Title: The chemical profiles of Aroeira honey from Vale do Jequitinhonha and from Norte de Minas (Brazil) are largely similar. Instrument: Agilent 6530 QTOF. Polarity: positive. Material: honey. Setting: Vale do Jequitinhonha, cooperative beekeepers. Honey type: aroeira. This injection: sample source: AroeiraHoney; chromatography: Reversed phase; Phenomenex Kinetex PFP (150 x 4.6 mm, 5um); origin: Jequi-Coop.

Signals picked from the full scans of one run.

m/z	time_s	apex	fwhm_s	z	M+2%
144.081	534	7.3e4	4	1	-
303.134	534	6.7e4	4	1	-
132.081	534	2.5e4	4	1	-
289.126	534	1.5e4	6	1	-
285.124	534	9.3e3	4	1	-
130.065	535	4.9e3	5	-	-
265.142	537	8.7e3	4	1	-
349.183	537	2.3e4	4	1	-
146.060	539	4.0e5	4	1	1
211.131	540	3.2e4	4	1	-
121.063	540	5.6e3	6	-	-
130.159	540	4.9e4	14	-	-
273.101	540	5.4e3	4	-	-
227.126	541	1.0e4	5	-	-
333.143	542	5.1e3	5	-	-
131.162	542	6.0e3	11	-	-
333.145	542	4.8e3	7	-	-
299.103	544	6.4e3	5	1	-
303.134	546	6.5e4	4	1	-
285.124	546	7.1e3	4	1	-
121.051	547	6.8e3	9	-	-
342.191	548	7.9e3	4	-	-
209.115	549	9.6e3	5	1	-
244.097	550	1.3e4	4	1	-
227.125	550	8.6e3	4	1	-
373.184	550	7.0e3	5	1	-
263.072	551	1.0e4	3	1	34
209.085	551	6.8e3	4	1	-
445.265	551	5.7e3	4	-	-
211.131	551	1.3e5	4	1	1
451.213	551	6.2e4	3	1	38
273.101	551	2.8e4	4	1	3
461.242	551	2.0e4	3	1	8
435.236	551	1.7e4	4	1	57
135.117	551	1.4e4	4	1	-
153.128	551	1.2e4	5	1	-
257.124	551	9.7e3	4	1	24
190.111	551	7.4e3	3	-	-
513.213	551	6.5e3	3	1	-
107.084	551	6.4e3	4	-	-
